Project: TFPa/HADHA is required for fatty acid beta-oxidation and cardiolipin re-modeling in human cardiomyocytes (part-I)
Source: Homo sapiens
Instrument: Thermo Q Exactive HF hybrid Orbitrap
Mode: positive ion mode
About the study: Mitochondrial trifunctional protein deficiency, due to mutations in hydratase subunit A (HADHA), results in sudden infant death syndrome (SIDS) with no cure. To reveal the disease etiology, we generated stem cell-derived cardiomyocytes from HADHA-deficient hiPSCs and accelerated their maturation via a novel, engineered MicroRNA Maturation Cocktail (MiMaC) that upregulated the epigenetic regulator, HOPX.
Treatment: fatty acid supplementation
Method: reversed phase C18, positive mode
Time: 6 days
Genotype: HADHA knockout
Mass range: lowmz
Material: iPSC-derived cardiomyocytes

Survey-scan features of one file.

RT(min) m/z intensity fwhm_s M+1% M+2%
1.98 282.270 2.1e5 3 - -
1.98 318.219 2.0e5 3 - -
1.99 135.084 2.0e5 7 - -
2.00 377.266 3.8e5 3 29 -
2.01 141.000 2.1e6 16 8 -
2.01 214.105 2.2e5 9 - -
2.01 214.102 5.7e5 17 - -
2.01 478.389 3.3e5 4 35 -
2.03 401.266 3.0e5 3 28 -
2.04 156.113 8.2e5 23 - -
2.05 300.290 3.5e5 3 9 -
2.05 360.362 2.4e5 2 - -
2.08 135.084 1.9e5 6 - -
2.08 546.353 4.0e5 3 34 -
2.11 358.368 2.1e5 3 - -
2.12 478.389 8.6e5 3 32 7
2.14 482.324 1.1e6 3 29 3
2.14 200.074 3.6e5 49 - -
2.14 504.306 3.0e5 3 28 -
2.14 526.288 2.4e5 3 26 -
2.15 135.084 2.0e5 5 - -
2.15 188.055 3.2e5 33 - -
2.17 214.105 2.4e5 6 - -
2.17 139.123 1.9e5 47 - -
2.18 141.000 1.9e6 7 - -
2.18 195.123 2.2e5 50 - -
2.19 450.355 1.8e5 4 - -
2.21 526.432 2.0e5 3 40 -
2.23 482.405 4.3e5 3 41 -
2.24 438.379 9.0e5 3 24 -
2.24 302.144 7.1e5 34 14 -
2.24 316.296 2.6e5 4 - -
2.24 135.084 2.5e5 7 - -
2.25 301.321 3.2e5 4 11 -
2.25 533.502 2.4e5 3 35 -
2.25 278.245 1.6e6 3 18 -
2.25 472.400 1.1e6 3 34 5
2.25 410.262 1.1e6 3 28 -
2.25 394.353 7.8e5 3 19 -
2.25 297.290 7.4e5 3 16 -
